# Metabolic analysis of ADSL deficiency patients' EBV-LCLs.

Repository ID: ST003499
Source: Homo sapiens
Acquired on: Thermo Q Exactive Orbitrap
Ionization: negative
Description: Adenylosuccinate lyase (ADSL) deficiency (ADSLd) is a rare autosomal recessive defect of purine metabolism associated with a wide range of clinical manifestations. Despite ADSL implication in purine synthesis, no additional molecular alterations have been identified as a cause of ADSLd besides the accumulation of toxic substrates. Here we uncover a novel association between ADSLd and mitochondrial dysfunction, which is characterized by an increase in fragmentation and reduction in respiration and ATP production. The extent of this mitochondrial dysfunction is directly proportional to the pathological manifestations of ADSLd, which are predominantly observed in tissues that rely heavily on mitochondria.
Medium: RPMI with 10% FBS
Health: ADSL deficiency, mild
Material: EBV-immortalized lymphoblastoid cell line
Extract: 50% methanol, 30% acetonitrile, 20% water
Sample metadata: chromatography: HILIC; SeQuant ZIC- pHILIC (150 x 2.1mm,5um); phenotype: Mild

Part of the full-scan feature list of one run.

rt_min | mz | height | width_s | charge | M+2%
4.58 | 89.025 | 3.2e6 | 14 | - | -
4.58 | 87.045 | 1.5e6 | 151 | - | -
4.62 | 94.981 | 7.5e6 | 140 | - | -
4.64 | 131.091 | 9.3e5 | 42 | 1 | -
4.66 | 130.087 | 1.4e7 | 42 | 1 | -
4.75 | 84.009 | 7.2e5 | 20 | - | -
4.83 | 128.035 | 8.3e5 | 51 | - | -
4.88 | 94.981 | 7.5e6 | 20 | - | -
4.88 | 148.044 | 2.0e6 | 11 | 1 | 4
4.90 | 84.009 | 7.2e5 | 9 | - | -
5.15 | 94.981 | 7.9e6 | 15 | - | -
5.15 | 100.986 | 1.8e6 | 61 | - | -
5.15 | 123.902 | 7.0e5 | 9 | - | -
5.26 | 84.009 | 7.3e5 | 27 | - | -
5.28 | 151.026 | 2.4e6 | 24 | - | -
5.28 | 203.083 | 7.6e5 | 20 | 1 | -
5.40 | 121.030 | 9.7e5 | 67 | - | -
5.42 | 94.981 | 7.8e6 | 5 | - | -
5.42 | 89.025 | 2.2e6 | 42 | - | -
5.53 | 100.986 | 1.8e6 | 58 | - | -
5.55 | 172.958 | 2.9e6 | 99 | - | -
5.55 | 84.009 | 6.9e5 | 13 | - | -
5.61 | 94.981 | 7.9e6 | 32 | - | -
5.68 | 84.009 | 7.0e5 | 9 | - | -
5.74 | 138.020 | 1.0e6 | 307 | - | -
5.76 | 91.022 | 2.0e6 | 180 | - | -
5.78 | 78.919 | 7.2e5 | 18 | - | -
5.80 | 80.917 | 7.3e5 | 19 | - | -
5.80 | 169.850 | 6.8e5 | 30 | - | -
5.85 | 166.054 | 3.4e6 | 123 | - | -
5.99 | 116.072 | 3.2e6 | 24 | 1 | -
5.99 | 84.009 | 7.3e5 | 59 | - | -
6.01 | 121.030 | 9.4e5 | 11 | - | -
6.08 | 124.122 | 2.4e7 | 23 | 1 | 1
6.08 | 123.902 | 1.3e6 | 6 | - | -
6.16 | 123.902 | 1.2e6 | 9 | - | -
6.33 | 121.030 | 9.7e5 | 16 | - | -
6.39 | 187.038 | 1.3e6 | 19 | 1 | 34
6.41 | 169.834 | 4.0e6 | 26 | - | -
6.41 | 167.837 | 3.3e6 | 29 | - | -
6.41 | 171.832 | 2.0e6 | 26 | - | -
6.41 | 115.059 | 7.1e5 | 8 | - | -
6.45 | 96.970 | 1.5e7 | 10 | - | -
6.47 | 136.892 | 1.0e6 | 21 | - | -
6.49 | 98.967 | 7.1e6 | 11 | - | -
6.49 | 134.895 | 3.4e6 | 38 | - | -
6.49 | 121.030 | 9.3e5 | 9 | - | -
6.52 | 114.056 | 1.9e7 | 23 | 1 | -
6.52 | 92.928 | 1.4e6 | 10 | - | -
6.54 | 197.808 | 6.5e5 | 5 | - | -
6.56 | 121.030 | 9.6e5 | 16 | - | -
6.58 | 98.967 | 8.0e6 | 9 | - | -
6.58 | 130.957 | 6.6e5 | 18 | - | -
6.60 | 89.025 | 1.9e6 | 11 | - | -
6.60 | 94.925 | 1.4e6 | 13 | - | -
6.62 | 170.833 | 2.1e6 | 34 | - | -
6.62 | 136.863 | 1.4e6 | 53 | - | -
6.62 | 172.830 | 1.0e6 | 33 | - | -
6.64 | 135.030 | 2.6e7 | 29 | 1 | 1
6.64 | 132.868 | 5.4e6 | 36 | - | -
6.64 | 134.865 | 3.6e6 | 51 | - | -
6.64 | 168.836 | 1.3e6 | 34 | - | -
6.68 | 124.122 | 1.5e6 | 11 | - | -
6.70 | 96.970 | 2.5e7 | 6 | - | -
6.70 | 89.025 | 1.8e6 | 5 | - | -
6.70 | 273.102 | 7.7e5 | 28 | 1 | -
6.75 | 98.967 | 1.1e7 | 7 | - | -
6.75 | 115.077 | 1.6e6 | 16 | - | -
6.81 | 208.935 | 1.4e7 | 16 | 1 | 42
6.81 | 92.928 | 4.2e6 | 14 | - | -
6.81 | 286.912 | 2.8e6 | 21 | - | -
6.81 | 209.934 | 1.3e6 | 15 | 1 | 40
6.81 | 288.909 | 1.2e6 | 20 | - | -
6.83 | 89.025 | 2.2e6 | 8 | - | -
6.83 | 87.045 | 1.0e6 | 5 | - | -
6.85 | 96.970 | 3.1e7 | 10 | 1 | 38
6.87 | 246.057 | 1.8e6 | 34 | 1 | 37
6.87 | 169.098 | 1.1e6 | 35 | - | -
6.87 | 232.925 | 1.0e6 | 19 | - | -
6.87 | 112.986 | 7.3e5 | 23 | - | -
6.89 | 92.928 | 4.8e6 | 11 | - | -
6.91 | 94.925 | 3.6e6 | 21 | - | -
6.93 | 96.970 | 3.1e7 | 13 | 1 | -
6.95 | 89.025 | 2.2e6 | 8 | - | -
6.98 | 121.030 | 8.2e5 | 8 | - | -
7.00 | 128.035 | 1.9e6 | 19 | 1 | -
7.04 | 130.957 | 9.0e5 | 25 | - | -
7.06 | 215.033 | 7.5e6 | 20 | 1 | 34
7.08 | 132.868 | 4.9e6 | 16 | - | -
7.08 | 114.056 | 2.6e6 | 6 | - | -
7.08 | 172.830 | 1.6e6 | 9 | - | -
7.08 | 128.035 | 1.4e6 | 8 | - | -
7.08 | 124.122 | 9.9e5 | 14 | - | -
7.08 | 136.892 | 8.5e5 | 25 | - | -
7.08 | 111.020 | 7.5e5 | 14 | - | -
7.10 | 169.834 | 4.9e6 | 8 | - | -
7.10 | 167.837 | 4.0e6 | 9 | - | -
7.10 | 170.833 | 3.0e6 | 9 | - | -
7.10 | 171.832 | 2.4e6 | 8 | - | -
7.10 | 168.836 | 1.8e6 | 9 | - | -
7.12 | 84.009 | 7.4e5 | 10 | - | -
7.14 | 114.056 | 3.0e6 | 20 | - | -
7.14 | 115.077 | 2.1e6 | 14 | - | -
7.16 | 287.052 | 3.4e6 | 20 | 1 | 2
7.16 | 143.108 | 1.4e6 | 288 | - | -
7.21 | 84.009 | 7.4e5 | 5 | - | -
7.25 | 94.981 | 7.7e6 | 6 | - | -
7.25 | 115.077 | 2.0e6 | 5 | - | -
7.25 | 89.025 | 1.9e6 | 89 | - | -
7.25 | 123.902 | 1.4e6 | 115 | - | -
7.33 | 94.981 | 7.9e6 | 5 | - | -
7.35 | 180.067 | 3.1e6 | 20 | 1 | -
7.37 | 94.981 | 8.1e6 | 10 | - | -
7.39 | 124.122 | 6.7e5 | 15 | - | -
7.41 | 120.067 | 8.5e5 | 23 | 1 | -
7.41 | 84.009 | 7.9e5 | 20 | - | -
7.56 | 114.056 | 2.0e6 | 32 | - | -
7.65 | 84.009 | 6.8e5 | 9 | - | -
7.69 | 167.021 | 1.2e6 | 19 | 1 | -
7.84 | 165.041 | 2.9e6 | 30 | 1 | -
7.84 | 84.009 | 7.3e5 | 10 | - | -
7.92 | 87.045 | 1.6e6 | 136 | - | -
7.94 | 94.981 | 8.7e6 | 25 | - | -
8.03 | 164.039 | 1.1e6 | 19 | - | -
8.05 | 91.022 | 2.0e6 | 150 | - | -
8.05 | 84.009 | 7.7e5 | 11 | - | -
8.09 | 181.072 | 4.4e6 | 33 | 1 | -
8.09 | 102.056 | 1.0e6 | 87 | - | -
8.11 | 115.077 | 2.1e6 | 79 | - | -
8.11 | 84.009 | 8.1e5 | 11 | - | -
8.15 | 217.049 | 7.3e5 | 33 | 1 | -
8.28 | 245.043 | 1.9e6 | 19 | - | -
8.32 | 100.986 | 1.9e6 | 78 | - | -
8.36 | 84.009 | 7.7e5 | 8 | - | -
8.47 | 94.981 | 9.0e6 | 13 | - | -
8.49 | 172.958 | 3.8e6 | 103 | - | -
8.51 | 96.970 | 1.1e6 | 58 | - | -
8.51 | 84.009 | 7.3e5 | 10 | - | -
8.59 | 84.009 | 8.3e5 | 8 | - | -
8.64 | 102.056 | 8.4e5 | 14 | - | -
8.74 | 166.054 | 4.0e6 | 133 | - | -
8.74 | 195.051 | 2.9e6 | 28 | 1 | -
8.81 | 84.009 | 8.4e5 | 23 | - | -
8.85 | 121.030 | 1.1e6 | 121 | - | -
8.91 | 89.025 | 1.3e6 | 54 | - | -
9.00 | 298.115 | 1.1e6 | 14 | 1 | -
9.02 | 292.017 | 1.0e6 | 14 | - | -
9.04 | 118.051 | 1.1e7 | 17 | 1 | 1
9.17 | 123.902 | 1.1e6 | 19 | - | -
9.25 | 124.007 | 1.1e8 | 16 | 1 | 5
9.25 | 249.022 | 4.0e6 | 13 | 1 | 8
9.25 | 125.011 | 2.3e6 | 16 | - | -
9.27 | 115.077 | 2.0e6 | 86 | - | -
9.27 | 125.007 | 9.1e5 | 16 | - | -
9.29 | 297.973 | 2.1e6 | 19 | - | -
9.29 | 164.000 | 1.1e6 | 19 | - | -
9.29 | 96.970 | 1.1e6 | 10 | - | -
9.33 | 271.004 | 2.7e6 | 19 | 1 | 2
9.33 | 87.045 | 1.6e6 | 5 | 1 | -
9.33 | 114.056 | 1.2e6 | 34 | - | -
9.33 | 304.071 | 8.1e5 | 27 | 1 | -
9.42 | 166.054 | 3.6e6 | 57 | - | -
9.42 | 102.056 | 1.0e6 | 51 | - | -
9.42 | 84.009 | 9.1e5 | 14 | - | -
9.50 | 130.051 | 1.5e7 | 14 | 1 | 1
9.50 | 310.115 | 1.0e6 | 11 | 1 | -
9.53 | 84.009 | 8.8e5 | 6 | - | -
9.57 | 96.970 | 1.2e6 | 54 | - | -
9.59 | 239.140 | 8.4e5 | 79 | - | -
9.63 | 169.098 | 1.1e6 | 72 | - | -
9.65 | 88.040 | 4.6e6 | 10 | 1 | -
9.67 | 94.981 | 1.0e7 | 65 | - | -
9.67 | 152.044 | 6.7e5 | 13 | - | -
9.69 | 130.062 | 2.5e6 | 13 | 1 | -
9.71 | 88.040 | 4.6e6 | 8 | 1 | -
9.71 | 121.030 | 1.0e6 | 44 | - | -
9.76 | 154.062 | 4.6e6 | 24 | 1 | 4
9.76 | 100.986 | 2.0e6 | 29 | - | -
9.76 | 318.096 | 7.6e5 | 15 | - | -
9.80 | 572.081 | 2.5e6 | 11 | 1 | 5
9.88 | 281.978 | 1.0e6 | 13 | - | -
9.90 | 108.013 | 1.9e6 | 13 | 1 | 5
9.92 | 94.981 | 9.9e6 | 33 | - | -
9.92 | 172.958 | 4.1e6 | 40 | - | -
9.95 | 170.997 | 8.5e5 | 43 | - | -
9.97 | 100.986 | 2.1e6 | 13 | - | -
9.99 | 138.020 | 9.0e5 | 38 | - | -
10.01 | 128.035 | 7.2e5 | 27 | - | -
10.03 | 195.051 | 1.3e6 | 28 | 1 | -
10.05 | 127.051 | 1.3e6 | 4 | - | -
10.05 | 168.043 | 1.1e6 | 15 | 1 | -
10.05 | 138.020 | 8.5e5 | 6 | - | -
10.07 | 84.009 | 1.0e6 | 34 | - | -
10.09 | 91.022 | 1.9e6 | 59 | - | -
10.09 | 319.027 | 1.3e6 | 25 | 1 | -
10.14 | 128.035 | 3.4e6 | 14 | - | -
10.14 | 385.147 | 1.2e6 | 15 | - | -
10.14 | 121.030 | 1.1e6 | 16 | - | -
10.14 | 123.902 | 1.0e6 | 48 | - | -
10.14 | 114.056 | 9.9e5 | 30 | - | -
10.16 | 114.020 | 7.5e5 | 6 | - | -
10.18 | 89.025 | 1.3e6 | 6 | - | -
10.18 | 229.044 | 6.9e5 | 16 | - | -
10.20 | 127.051 | 6.1e6 | 14 | 1 | -
10.20 | 113.036 | 1.6e6 | 6 | - | -
10.22 | 145.062 | 1.8e8 | 14 | 1 | 1
10.22 | 146.065 | 1.0e7 | 14 | 1 | -
10.22 | 313.113 | 5.9e6 | 14 | 1 | 2
10.22 | 167.044 | 5.1e6 | 16 | 1 | -
10.22 | 291.131 | 2.8e6 | 11 | 1 | -
10.22 | 481.165 | 1.1e6 | 14 | 1 | -
10.24 | 146.059 | 1.4e6 | 14 | 1 | -
10.24 | 147.030 | 7.7e5 | 11 | - | -
10.26 | 87.045 | 1.5e6 | 9 | - | -
10.26 | 84.009 | 1.1e6 | 11 | - | -
10.26 | 145.067 | 9.8e5 | 14 | - | -
10.26 | 138.020 | 9.4e5 | 12 | - | -
10.28 | 113.036 | 2.4e6 | 10 | 1 | -
10.28 | 91.022 | 2.1e6 | 26 | - | -
10.28 | 114.020 | 1.5e6 | 13 | 1 | -
10.28 | 277.116 | 8.6e5 | 10 | 1 | -
10.28 | 129.092 | 7.0e5 | 219 | - | -
10.30 | 131.046 | 2.8e7 | 14 | 1 | 1
10.30 | 299.098 | 2.2e6 | 13 | 1 | -
10.30 | 153.028 | 7.7e5 | 13 | - | -
10.32 | 128.035 | 3.4e6 | 16 | - | -
10.32 | 102.056 | 1.3e6 | 45 | - | -
10.34 | 89.025 | 1.1e6 | 25 | - | -
10.37 | 134.895 | 1.2e6 | 10 | - | -
10.37 | 194.906 | 1.2e6 | 15 | - | -
10.37 | 116.929 | 1.2e6 | 5 | - | -
10.39 | 166.054 | 2.9e6 | 18 | - | -
10.39 | 138.020 | 9.3e5 | 9 | - | -
10.43 | 100.986 | 2.3e6 | 18 | - | -
10.45 | 172.958 | 3.3e6 | 11 | - | -
10.45 | 98.025 | 7.7e5 | 60 | - | -
10.47 | 88.040 | 7.0e5 | 58 | - | -
10.49 | 128.035 | 8.7e5 | 5 | - | -
10.51 | 368.038 | 6.5e5 | 10 | - | -
10.53 | 166.054 | 2.6e6 | 55 | - | -
10.53 | 104.035 | 1.7e6 | 6 | - | -
10.53 | 170.997 | 7.4e5 | 40 | - | -
10.56 | 346.056 | 1.4e7 | 13 | 1 | 2
10.58 | 161.046 | 5.6e6 | 10 | 1 | -
10.58 | 121.030 | 1.0e6 | 21 | - | -
10.60 | 218.067 | 1.0e7 | 7 | 1 | 1
10.60 | 74.025 | 1.2e6 | 5 | - | -
10.60 | 110.985 | 7.5e5 | 5 | - | -
10.62 | 328.059 | 2.3e6 | 15 | 1 | 9
10.62 | 84.009 | 1.1e6 | 31 | - | -
10.64 | 306.077 | 1.3e8 | 12 | 1 | 4
10.64 | 613.161 | 1.3e6 | 9 | 1 | 12
10.64 | 146.039 | 1.0e6 | 13 | - | -
10.66 | 152.535 | 2.5e6 | 11 | 2 | -
10.66 | 74.025 | 1.7e6 | 9 | - | -
10.66 | 272.089 | 1.1e6 | 12 | 1 | -
10.70 | 146.052 | 1.9e6 | 11 | - | -
10.72 | 147.049 | 1.5e7 | 12 | 1 | 1
10.72 | 168.028 | 6.3e6 | 14 | 1 | -
10.72 | 138.020 | 9.9e5 | 25 | - | -
10.74 | 146.046 | 2.7e8 | 12 | 1 | 1
10.74 | 102.056 | 1.6e7 | 12 | 1 | 1
10.74 | 128.035 | 1.5e7 | 14 | 1 | -
10.74 | 662.103 | 3.4e6 | 14 | 1 | 7
10.74 | 315.081 | 3.3e6 | 11 | 1 | -
10.74 | 540.054 | 1.3e6 | 13 | 1 | -
10.76 | 188.056 | 6.0e6 | 12 | 1 | -
10.76 | 114.056 | 9.0e5 | 118 | - | -
10.76 | 175.025 | 7.0e5 | 12 | - | -
10.78 | 123.902 | 1.2e6 | 25 | - | -
10.78 | 231.062 | 9.5e5 | 9 | - | -
10.78 | 337.063 | 7.5e5 | 13 | 1 | -
10.81 | 121.041 | 8.8e5 | 41 | - | -
10.83 | 204.051 | 9.1e5 | 9 | 1 | -
10.83 | 261.073 | 8.0e5 | 8 | 1 | -
10.85 | 214.049 | 1.5e6 | 11 | 1 | -
10.87 | 165.019 | 1.2e6 | 149 | - | -
10.87 | 84.009 | 1.1e6 | 8 | - | -
10.89 | 121.030 | 1.1e6 | 13 | 1 | -
10.91 | 94.981 | 1.1e7 | 5 | - | -
10.93 | 172.958 | 2.6e6 | 6 | - | -
10.93 | 100.986 | 2.3e6 | 28 | - | -
10.93 | 194.906 | 8.3e5 | 9 | - | -
10.97 | 115.004 | 1.0e6 | 6 | - | -
10.99 | 84.009 | 1.1e6 | 9 | - | -
10.99 | 138.020 | 8.9e5 | 9 | - | -
11.01 | 96.970 | 5.9e6 | 5 | - | -
11.01 | 115.077 | 1.9e6 | 90 | - | -
11.01 | 87.045 | 1.6e6 | 86 | - | -
11.01 | 130.051 | 8.7e5 | 6 | - | -
11.01 | 103.999 | 7.9e5 | 161 | - | -
11.01 | 132.025 | 6.6e5 | 10 | - | -
11.04 | 93.035 | 3.7e6 | 78 | - | -
11.04 | 154.012 | 2.3e6 | 11 | - | -
11.04 | 287.050 | 1.6e6 | 9 | 1 | -
11.04 | 121.030 | 1.1e6 | 44 | - | -
11.04 | 114.020 | 9.2e5 | 15 | - | -
11.04 | 191.020 | 7.0e5 | 9 | - | -
11.06 | 132.030 | 9.5e7 | 14 | 1 | 1
11.06 | 174.041 | 2.3e7 | 10 | 1 | 1
11.06 | 88.040 | 2.6e6 | 9 | 1 | -
11.06 | 115.004 | 1.4e6 | 10 | 1 | -
11.06 | 122.985 | 9.8e5 | 5 | - | -
11.08 | 154.027 | 1.8e6 | 15 | 1 | 6
11.08 | 123.902 | 9.8e5 | 19 | - | -
11.08 | 315.097 | 6.9e5 | 10 | 1 | -
11.10 | 96.970 | 1.2e7 | 5 | - | -
11.12 | 78.959 | 1.3e6 | 7 | - | -
11.14 | 244.059 | 2.3e7 | 14 | 1 | 1
11.14 | 182.059 | 1.0e7 | 14 | 1 | -
11.14 | 152.012 | 1.6e6 | 14 | 1 | -
11.14 | 122.985 | 1.6e6 | 10 | 1 | -
11.14 | 228.064 | 1.4e6 | 12 | 1 | -
11.14 | 168.043 | 9.7e5 | 12 | 1 | -
11.14 | 280.036 | 7.7e5 | 11 | - | -
11.16 | 101.061 | 2.6e6 | 66 | - | -
11.16 | 100.986 | 2.2e6 | 15 | - | -
11.20 | 146.046 | 2.4e6 | 16 | - | -
11.20 | 123.902 | 8.3e5 | 9 | - | -
11.20 | 138.020 | 8.2e5 | 8 | - | -
11.24 | 94.981 | 1.0e7 | 5 | - | -
11.24 | 169.098 | 1.4e6 | 21 | 1 | -
11.24 | 145.062 | 8.9e5 | 14 | - | -
11.26 | 84.009 | 1.1e6 | 24 | - | -
11.26 | 382.101 | 6.5e5 | 10 | 1 | -
11.31 | 341.109 | 2.0e6 | 10 | 1 | 3
11.33 | 94.981 | 1.2e7 | 8 | - | -
11.39 | 94.981 | 1.2e7 | 25 | - | -
11.41 | 138.020 | 8.5e5 | 20 | - | -
11.43 | 172.958 | 5.0e6 | 41 | - | -
11.48 | 117.019 | 6.0e6 | 10 | 1 | 1
11.52 | 166.054 | 1.7e6 | 46 | - | -
11.54 | 323.029 | 1.8e6 | 11 | 1 | -
11.56 | 147.030 | 6.5e6 | 10 | 1 | 1
11.56 | 129.019 | 7.7e5 | 8 | 1 | -
11.60 | 170.997 | 6.7e5 | 49 | - | -
11.64 | 179.056 | 3.8e7 | 13 | 1 | 1
11.66 | 145.014 | 4.5e6 | 9 | 1 | 1
11.66 | 359.120 | 2.2e6 | 10 | 1 | 3
11.66 | 101.025 | 1.6e6 | 13 | 1 | -
11.66 | 161.046 | 1.2e6 | 15 | 1 | -
11.66 | 215.033 | 9.9e5 | 11 | 1 | 33
11.69 | 302.534 | 1.9e6 | 9 | 2 | -
11.69 | 628.058 | 1.3e6 | 10 | 1 | 6
11.69 | 242.052 | 7.3e5 | 15 | 1 | -
11.71 | 606.075 | 1.3e7 | 10 | 1 | 5
11.73 | 121.030 | 1.0e6 | 20 | - | -
11.73 | 123.902 | 6.5e5 | 11 | - | -
11.83 | 84.009 | 1.1e6 | 28 | - | -
11.86 | 100.986 | 2.5e6 | 46 | - | -
11.88 | 154.947 | 6.5e5 | 41 | - | -
11.90 | 194.906 | 2.0e6 | 15 | - | -
11.90 | 347.040 | 1.0e6 | 10 | 1 | -
11.90 | 116.929 | 9.2e5 | 22 | - | -
11.96 | 96.970 | 7.1e6 | 4 | - | -
11.96 | 333.060 | 2.4e6 | 8 | 1 | -
11.98 | 140.012 | 5.1e6 | 10 | 1 | -
11.98 | 91.022 | 2.0e6 | 59 | - | -
12.00 | 78.959 | 2.8e6 | 4 | - | -
12.00 | 191.020 | 1.8e6 | 6 | 1 | -
12.03 | 115.004 | 2.8e6 | 5 | - | -
12.03 | 237.989 | 7.2e5 | 13 | - | -
12.07 | 96.970 | 1.5e8 | 6 | - | -
12.09 | 78.959 | 1.1e7 | 6 | - | -
12.09 | 524.000 | 1.1e6 | 16 | 1 | -
12.11 | 91.022 | 2.0e6 | 10 | - | -
12.13 | 133.014 | 1.0e8 | 13 | 1 | 1
12.13 | 426.023 | 9.2e6 | 18 | 1 | 3
12.13 | 115.004 | 8.4e6 | 8 | 1 | -
12.13 | 138.020 | 9.0e5 | 74 | - | -
12.15 | 230.991 | 1.7e6 | 13 | 1 | -
12.15 | 89.025 | 1.6e6 | 25 | - | -
12.17 | 94.981 | 4.8e6 | 10 | - | -
12.17 | 96.966 | 1.7e6 | 9 | - | -
12.17 | 96.979 | 6.7e5 | 10 | - | -
12.19 | 91.022 | 1.8e6 | 5 | - | -
12.19 | 194.937 | 8.8e5 | 13 | - | -
12.21 | 78.959 | 1.6e7 | 5 | - | -
12.21 | 136.962 | 1.1e6 | 38 | - | -
12.23 | 96.970 | 2.1e8 | 13 | 1 | 1
12.23 | 194.946 | 9.6e7 | 33 | - | -
12.23 | 176.936 | 4.0e7 | 31 | - | -
12.23 | 292.924 | 2.4e7 | 35 | 1 | 3
12.23 | 216.928 | 5.1e6 | 38 | - | -
12.23 | 390.901 | 3.7e6 | 34 | - | -
12.23 | 196.951 | 1.8e6 | 31 | - | -
12.23 | 610.801 | 8.0e5 | 35 | - | -
12.23 | 510.860 | 7.3e5 | 38 | - | -
12.26 | 512.823 | 2.5e6 | 31 | - | -
12.26 | 414.847 | 2.0e6 | 30 | - | -
12.28 | 78.959 | 1.4e7 | 11 | - | -
12.28 | 412.883 | 2.3e6 | 35 | - | -
12.28 | 96.961 | 1.4e6 | 11 | - | -
12.28 | 96.967 | 1.3e6 | 25 | - | -
12.28 | 488.878 | 1.1e6 | 33 | - | -
12.28 | 158.925 | 1.1e6 | 29 | - | -
12.30 | 174.947 | 8.3e6 | 40 | - | -
12.30 | 314.906 | 3.2e6 | 35 | - | -
12.30 | 334.880 | 3.0e6 | 26 | 1 | -
12.30 | 445.054 | 1.6e6 | 9 | 1 | -
